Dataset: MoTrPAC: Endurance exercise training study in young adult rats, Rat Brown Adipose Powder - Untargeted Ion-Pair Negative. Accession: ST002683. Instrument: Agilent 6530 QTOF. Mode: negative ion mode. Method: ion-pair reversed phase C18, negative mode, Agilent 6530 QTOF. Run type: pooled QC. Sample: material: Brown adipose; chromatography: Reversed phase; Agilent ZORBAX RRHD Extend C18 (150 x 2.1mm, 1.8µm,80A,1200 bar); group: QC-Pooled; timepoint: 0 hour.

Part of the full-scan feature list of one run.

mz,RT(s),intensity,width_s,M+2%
584.031,813,2.1e3,12,-
897.054,813,2.1e3,18,-
830.059,813,2.1e3,28,-
481.011,813,2.0e3,10,-
901.057,813,1.9e3,50,-
733.038,814,6.3e3,36,71
683.035,814,6.1e3,41,-
695.035,814,5.3e3,52,105
711.038,814,5.1e3,37,-
707.037,814,5.1e3,57,-
739.039,814,5.1e3,49,-
791.044,814,4.6e3,49,-
807.047,814,4.6e3,44,92
803.045,814,4.3e3,44,-
579.019,814,4.3e3,24,-
716.044,814,3.3e3,36,-
640.044,814,3.3e3,9,-
710.042,814,3.1e3,39,-
662.034,814,3.0e3,24,-
704.044,814,2.9e3,55,-
700.043,814,2.6e3,39,-
732.052,814,2.3e3,9,-
622.043,814,2.3e3,8,-
842.050,814,2.2e3,4,-
832.057,814,2.2e3,38,-
770.056,814,2.2e3,12,-
568.014,814,2.1e3,15,-
416.276,814,2.0e3,6,-
701.034,815,5.9e3,54,-
605.018,815,5.8e3,31,-
751.039,815,5.1e3,47,88
783.050,815,4.7e3,47,-
679.039,815,4.5e3,7,-
819.051,815,3.9e3,52,-
571.015,815,3.5e3,18,-
692.044,815,3.4e3,47,-
1041.978,815,3.2e3,4,-
750.054,815,3.1e3,28,-
726.046,815,3.0e3,28,-
806.050,815,2.7e3,38,-
686.041,815,2.7e3,30,-
850.065,815,2.2e3,46,-
702.063,816,9.6e3,6,-
872.029,816,6.3e3,5,-
719.029,816,5.8e3,25,-
957.003,816,5.0e3,5,-
775.044,816,4.9e3,42,-
573.011,816,3.9e3,19,-
591.018,816,3.7e3,15,-
843.056,816,3.0e3,32,-
1126.957,816,3.0e3,5,-
766.055,816,2.9e3,28,-
644.040,816,2.6e3,12,-
836.059,816,2.5e3,12,-
895.074,816,2.1e3,11,-
715.037,817,5.7e3,45,-
777.041,817,5.2e3,47,-
689.034,817,4.8e3,34,-
811.051,817,4.1e3,48,-
706.042,817,3.2e3,16,-
535.009,817,3.0e3,14,-
718.046,817,2.8e3,42,-
664.354,817,2.4e3,5,-
529.012,817,2.3e3,15,-
854.060,817,2.1e3,33,-
693.036,818,5.9e3,57,-
737.039,818,4.8e3,44,-
767.047,818,4.5e3,45,-
815.058,818,3.7e3,20,-
708.043,818,3.4e3,33,-
589.017,818,3.0e3,15,-
758.048,818,3.0e3,36,-
796.044,818,2.4e3,21,-
668.032,818,2.3e3,15,-
800.059,818,2.3e3,32,-
511.006,818,2.3e3,17,-
495.004,818,2.3e3,21,-
844.052,818,2.1e3,12,-
856.055,818,2.0e3,31,-
687.033,819,4.7e3,62,-
703.035,819,4.0e3,9,-
617.021,819,3.5e3,15,-
445.199,819,3.4e3,5,-
784.055,819,2.9e3,43,-
790.050,819,2.8e3,33,-
473.266,819,2.8e3,7,-
720.040,819,2.6e3,10,-
776.051,819,2.6e3,41,-
754.060,819,2.6e3,8,-
513.005,819,2.6e3,21,-
531.009,819,2.5e3,15,-
584.023,819,1.9e3,12,-
765.043,820,4.8e3,50,-
553.011,820,3.3e3,14,-
803.055,820,3.3e3,9,-
632.022,820,3.1e3,17,-
780.053,820,2.7e3,36,-
862.061,820,2.4e3,21,-
818.055,820,2.3e3,47,-
852.056,820,2.0e3,8,-
362.158,821,5.7e3,5,-
623.019,821,4.1e3,23,-
359.184,821,3.6e3,4,-
678.037,821,3.3e3,24,-
634.024,821,2.7e3,17,-
557.010,821,2.6e3,18,-
820.057,821,2.5e3,31,-
430.291,821,2.5e3,7,-
792.050,821,2.4e3,58,-
834.064,821,2.3e3,9,-
996.741,822,8.6e3,46,-
1081.718,822,7.1e3,51,-
1166.695,822,5.2e3,51,-
625.023,822,4.5e3,15,-
679.028,822,4.3e3,17,-
674.040,822,3.1e3,32,-
595.012,822,3.1e3,9,-
726.038,822,3.1e3,35,-
666.030,822,3.0e3,15,-
812.043,822,2.6e3,27,-
826.043,822,2.6e3,44,-
786.047,822,2.5e3,8,-
672.037,822,2.4e3,6,-
527.010,822,2.4e3,14,-
609.013,823,3.3e3,17,-
593.018,823,3.2e3,16,-
770.047,823,2.6e3,42,-
758.042,823,2.6e3,13,-
768.053,823,2.5e3,27,-
796.054,823,2.3e3,33,-
828.057,823,2.1e3,43,-
664.034,824,3.3e3,10,-
742.048,824,3.3e3,43,-
815.052,824,2.7e3,16,-
764.043,824,2.7e3,46,-
682.030,824,2.6e3,16,-
825.053,824,2.6e3,15,-
754.048,824,2.6e3,20,-
814.051,824,2.5e3,37,-
782.050,824,2.4e3,23,-
545.008,824,2.3e3,12,-
870.063,824,1.9e3,45,-
537.343,825,7.9e3,5,-
711.030,825,4.3e3,14,-
728.041,825,3.6e3,51,-
645.021,825,3.4e3,17,-
633.020,825,3.4e3,12,-
746.040,825,3.0e3,41,-
744.047,825,2.5e3,19,-
786.055,825,2.5e3,18,-
589.012,825,2.4e3,12,-
822.054,825,2.4e3,45,-
836.059,825,2.1e3,21,-
796.495,826,3.9e3,5,-
525.342,826,3.7e3,4,-
782.479,826,3.4e3,5,-
756.050,826,3.4e3,34,-
63.993,826,3.2e3,15,-
714.041,826,2.9e3,42,-
760.045,826,2.8e3,47,-
802.057,826,2.3e3,12,-
445.302,826,2.3e3,6,-
838.058,826,2.2e3,48,-
401.898,827,9.5e3,80,-
1019.703,827,9.0e3,4,-
838.543,827,7.3e3,6,-
141.017,827,3.6e3,6,-
643.021,827,3.3e3,13,-
621.361,827,3.3e3,4,-
515.314,827,3.3e3,4,-
775.044,827,3.1e3,15,-
730.042,827,3.0e3,30,-
702.033,827,2.8e3,16,-
597.013,827,2.7e3,13,-
794.053,827,2.7e3,32,-
766.047,827,2.7e3,21,-
680.033,827,2.5e3,13,-
62.989,827,2.1e3,11,-
143.991,827,2.0e3,14,-
352.245,827,2.0e3,78,-
863.061,827,1.9e3,14,-
778.041,828,2.3e3,8,-
712.411,828,2.2e3,8,-
695.028,829,3.8e3,9,-
705.024,829,3.4e3,15,-
323.186,829,3.1e3,4,-
772.051,829,2.8e3,50,-
722.039,829,2.8e3,8,-
748.052,829,2.3e3,7,-
585.008,829,2.1e3,16,-
551.002,830,2.3e3,6,-
537.006,830,2.0e3,8,-
581.008,830,2.0e3,11,-
498.290,831,7.2e3,6,-
868.064,831,4.5e3,50,-
688.040,831,2.7e3,14,-
988.267,831,2.2e3,5,-
676.036,831,2.2e3,10,-
706.036,831,2.2e3,12,-
660.032,831,2.1e3,11,-
496.305,832,5.0e3,7,-
659.020,832,2.9e3,12,-
778.049,832,2.7e3,11,-
533.005,832,2.2e3,8,-
815.040,832,2.1e3,11,-
829.054,832,2.0e3,11,-
646.028,832,2.0e3,9,-
287.121,833,6.2e3,5,-
514.361,833,2.9e3,4,-
467.286,833,2.2e3,19,-
583.007,833,1.9e3,5,-
859.045,834,2.1e3,10,-
911.762,835,9.3e3,15,-
475.284,835,3.7e3,4,-
426.261,835,3.0e3,5,-
852.057,835,2.0e3,11,-
348.184,836,3.2e3,4,-
280.158,836,2.5e3,22,-
783.065,836,2.3e3,8,-
499.287,837,7.4e3,6,-
473.220,837,4.6e3,19,-
708.031,837,2.2e3,9,-
1170.060,837,2.0e3,8,-
619.013,837,2.0e3,7,-
498.288,838,6.7e3,6,-
468.259,838,5.2e3,5,-
1038.020,838,3.9e3,46,-
1123.006,838,3.5e3,32,-
1193.059,838,2.4e3,11,-
1157.055,838,2.4e3,10,-
1029.035,838,2.0e3,6,-
1000.089,838,1.9e3,4,-
411.248,839,7.9e3,5,-
472.257,839,2.8e3,22,-
1179.059,839,2.5e3,11,-
546.264,839,2.2e3,6,-
391.289,839,2.1e3,29,-
834.052,839,2.0e3,10,-
1049.044,839,2.0e3,13,-
920.238,840,4.6e3,5,-
572.310,840,3.0e3,14,-
484.276,840,2.7e3,14,-
1119.051,840,2.6e3,10,-
1083.048,840,2.4e3,12,-
1079.047,840,2.3e3,8,-
1143.047,840,2.2e3,5,-
1105.052,840,2.1e3,17,-
1075.046,840,2.0e3,12,-
544.278,840,1.9e3,5,-
953.044,841,4.0e3,59,-
389.308,841,3.4e3,16,-
1121.048,841,2.4e3,13,-
1189.063,841,2.3e3,12,-
1055.044,841,2.3e3,13,-
1185.058,841,2.2e3,11,-
1145.056,841,2.2e3,10,-
1085.054,841,2.1e3,13,-
1097.042,841,2.1e3,4,-
1043.044,841,2.1e3,11,-
1017.043,841,2.0e3,10,-
1033.050,841,2.0e3,6,-
1115.049,842,2.5e3,6,-
1175.056,842,2.4e3,15,-
374.182,846,5.0e3,4,-
910.977,846,2.1e3,6,-
534.238,847,3.6e3,4,-
1185.015,847,3.3e3,6,-
1140.997,847,3.2e3,34,-
1129.012,847,2.9e3,6,-
100.930,847,2.6e3,36,-
1040.011,847,2.0e3,6,-
704.183,847,2.0e3,4,-
1062.018,847,1.9e3,6,-
512.261,848,5.6e3,5,-
868.021,848,3.7e3,21,-
980.985,848,3.3e3,32,-
449.311,848,3.0e3,5,-
938.988,848,2.1e3,33,-
243.184,848,1.9e3,5,-
996.694,849,9.3e3,15,-
471.241,849,6.1e3,18,-
1100.996,849,3.2e3,32,-
1098.996,849,3.0e3,29,-
972.991,849,2.0e3,33,-
928.986,849,2.0e3,21,-
1118.996,850,3.3e3,31,-
1038.985,850,3.3e3,20,-
1012.987,850,3.2e3,17,-
1150.997,850,3.1e3,31,-
1076.992,850,2.7e3,29,-
1010.989,850,2.4e3,28,-
984.984,850,2.2e3,19,-
350.183,851,7.4e3,4,-
1166.639,851,7.1e3,19,-
1193.001,851,3.4e3,34,-
1088.989,851,3.4e3,29,-
1164.996,851,3.3e3,21,-
1126.997,851,3.3e3,31,-
1148.987,851,3.2e3,9,-
1082.997,851,3.2e3,31,-
467.265,851,2.9e3,17,-
1016.249,851,2.9e3,6,-
1050.994,851,2.8e3,33,-
918.980,851,2.5e3,29,-
1022.990,851,2.5e3,33,-
825.983,851,2.4e3,19,-
995.977,851,2.3e3,7,-
986.991,851,2.3e3,26,-
1122.974,852,4.3e3,32,-
1142.997,852,3.5e3,30,-
1184.996,852,3.5e3,30,-
1187.000,852,3.4e3,28,-
1138.999,852,3.3e3,31,-
1090.993,852,3.3e3,33,-
1064.992,852,3.2e3,28,86
1195.003,852,3.2e3,29,-
1074.998,852,3.2e3,33,-
1134.997,852,3.2e3,32,-
1092.995,852,3.1e3,21,-
1096.995,852,3.0e3,30,-
1145.001,852,3.0e3,30,-
1058.992,852,3.0e3,29,-
1155.003,852,3.0e3,32,-
1026.990,852,2.5e3,19,-
944.989,852,2.4e3,15,-
115.917,852,2.4e3,57,-
998.989,852,2.4e3,31,-
295.123,852,2.4e3,13,-
1018.001,852,2.3e3,7,-
968.986,852,2.2e3,37,-
926.987,852,1.9e3,28,-
401.880,853,9.8e3,23,-
564.270,853,9.4e3,5,-
283.124,853,4.5e3,7,-
1148.999,853,3.8e3,28,-
694.926,853,3.7e3,4,-
1189.003,853,3.5e3,32,-
1146.995,853,3.3e3,29,-
1170.999,853,3.3e3,33,-
1179.002,853,3.2e3,32,-
1108.996,853,3.2e3,33,-
1084.996,853,3.1e3,31,-
1060.994,853,3.1e3,31,-
1053.004,853,3.0e3,7,-
1094.995,853,3.0e3,28,-
1132.997,853,3.0e3,34,-
1112.995,853,2.7e3,23,-
990.987,853,2.6e3,25,-
1030.989,853,2.6e3,30,-
1062.996,853,2.6e3,18,-
1046.994,853,2.5e3,33,-
1042.991,853,2.5e3,34,-
586.251,853,2.5e3,3,-
974.986,853,2.3e3,32,-
958.992,853,2.2e3,32,-
484.255,854,5.1e3,25,-
1054.995,854,3.6e3,27,-
1175.000,854,3.4e3,30,-
1036.005,854,3.4e3,33,-
1120.997,854,3.3e3,30,-
1158.999,854,3.3e3,24,-
1180.999,854,3.2e3,28,-
553.276,854,3.0e3,5,-
1068.995,854,2.9e3,31,-
1074.987,854,2.8e3,14,-
1034.996,854,2.6e3,15,-
1018.993,854,2.5e3,21,-
1008.992,854,2.5e3,33,-
921.999,854,2.2e3,26,-
1002.989,854,2.1e3,21,-
1081.667,855,8.4e3,19,-
1136.998,855,3.4e3,32,-
1102.994,855,3.3e3,29,-
1086.992,855,3.2e3,24,-
1160.999,855,3.2e3,33,109
1111.010,855,2.9e3,11,-
468.264,855,2.7e3,34,-
1040.996,855,2.5e3,25,-
1020.995,855,2.5e3,31,-
910.969,855,2.4e3,26,-
1000.988,855,2.2e3,35,-
966.992,855,2.2e3,22,-
942.002,855,2.1e3,12,-
952.995,856,4.8e3,24,-
1176.997,856,3.4e3,25,-
1173.000,856,3.4e3,29,-
1156.995,856,3.3e3,21,-
1153.000,856,3.3e3,29,-
1124.003,856,3.2e3,34,-
1032.993,856,3.2e3,26,-
328.185,856,3.1e3,36,-
1114.008,856,2.9e3,34,-
1036.994,856,2.8e3,26,-
992.990,856,2.6e3,23,-
1044.993,856,2.5e3,33,-
947.997,856,2.2e3,33,-
512.284,856,2.1e3,10,-
948.985,856,2.0e3,31,-
434.267,857,5.6e3,5,-
494.257,857,5.2e3,6,-
